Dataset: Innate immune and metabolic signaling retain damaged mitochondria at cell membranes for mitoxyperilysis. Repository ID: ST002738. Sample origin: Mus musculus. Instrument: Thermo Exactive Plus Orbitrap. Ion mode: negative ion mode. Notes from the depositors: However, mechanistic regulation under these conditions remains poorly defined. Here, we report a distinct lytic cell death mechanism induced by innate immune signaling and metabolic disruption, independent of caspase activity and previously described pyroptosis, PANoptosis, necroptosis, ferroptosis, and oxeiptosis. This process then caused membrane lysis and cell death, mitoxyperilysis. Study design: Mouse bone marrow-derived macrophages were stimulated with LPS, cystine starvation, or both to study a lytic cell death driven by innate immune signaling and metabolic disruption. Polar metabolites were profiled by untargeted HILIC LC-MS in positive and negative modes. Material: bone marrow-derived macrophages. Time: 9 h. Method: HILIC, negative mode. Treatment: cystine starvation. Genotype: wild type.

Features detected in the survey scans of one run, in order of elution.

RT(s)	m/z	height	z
436	78.9271	3.5e4	-
439	169.8495	1.1e6	-
439	180.8269	9.1e5	-
439	162.8408	8.7e5	-
439	184.8227	8.6e5	-
439	180.8420	8.1e5	-
439	158.8449	7.6e5	-
439	178.8440	7.4e5	-
439	167.8515	7.1e5	-
439	177.8694	5.2e5	-
439	171.8475	2.8e5	-
439	179.8673	2.8e5	-
439	82.9457	2.7e5	-
439	126.9357	2.7e5	-
439	175.8714	2.6e5	-
439	222.7645	2.4e5	-
439	224.7623	1.8e5	-
439	315.9736	1.6e5	-
439	84.9428	1.3e5	-
439	375.6043	1.1e5	-
439	220.7665	9.3e4	-
439	276.8198	8.4e4	-
439	274.8216	8.0e4	-
439	179.8440	8.0e4	-
439	346.9793	7.4e4	-
439	377.6023	7.0e4	-
439	284.7327	7.0e4	-
439	313.9757	6.7e4	-
439	286.7306	6.4e4	-
439	303.6807	5.7e4	-
439	198.7986	5.6e4	-
439	305.6787	5.5e4	-
439	82.9912	5.3e4	-
439	226.7607	5.0e4	-
439	317.9717	4.6e4	-
439	301.6828	4.4e4	-
439	76.9938	4.3e4	-
441	248.7674	1.5e5	-
441	281.0588	1.0e5	2
441	80.8973	8.6e4	-
441	78.9001	8.4e4	-
441	373.6062	7.3e4	-
441	78.9107	6.2e4	-
441	80.9059	5.3e4	-
441	78.9081	5.3e4	-
441	218.8958	5.1e4	-
441	78.9367	4.6e4	-
441	80.9247	4.5e4	-
441	80.9236	4.3e4	-
441	395.0531	4.0e4	-
441	80.9322	3.5e4	-
446	819.5208	5.1e4	-
448	159.0662	2.3e5	-
448	170.9968	1.6e5	-
448	314.0251	7.2e4	2
448	178.8153	6.3e4	-
448	176.8171	6.0e4	-
448	61.9827	4.6e4	-
451	773.5374	4.4e5	1
451	216.9810	2.1e5	-
451	129.0920	1.6e5	-
451	745.5044	9.5e4	1
451	771.5218	6.3e4	1
451	151.0433	5.6e4	-
451	181.0175	3.8e4	-
453	747.5206	7.7e4	1
453	284.2672	7.2e4	-
456	167.0018	1.7e5	1
456	171.1390	1.3e5	1
456	194.0126	7.8e4	-
456	199.1702	4.0e4	-
458	241.9961	8.4e5	2
458	242.9943	3.2e5	-
458	157.1233	2.8e5	1
458	143.0713	1.9e5	1
458	129.0193	1.9e5	-
458	115.0764	1.4e5	-
458	143.1077	1.0e5	1
458	149.0243	4.2e4	-
458	243.4959	4.2e4	-
458	227.2014	3.9e4	-
461	255.2328	6.7e5	1
461	283.2640	5.0e5	-
461	149.0607	6.3e4	-
461	185.1182	4.3e4	-
461	185.1545	3.8e4	-
461	79.9570	3.6e4	-
463	171.1027	2.7e5	1
463	281.2483	8.7e4	1
463	143.0349	8.5e4	-
463	303.2326	5.3e4	-
463	115.0037	4.8e4	-
466	169.0870	9.4e5	1
466	269.1309	6.1e5	1
466	63.9921	2.8e5	-
466	101.0608	2.7e5	1
466	129.0196	2.4e5	-
466	141.0169	2.3e5	-
466	196.0284	1.4e5	-
466	239.0592	7.0e4	-
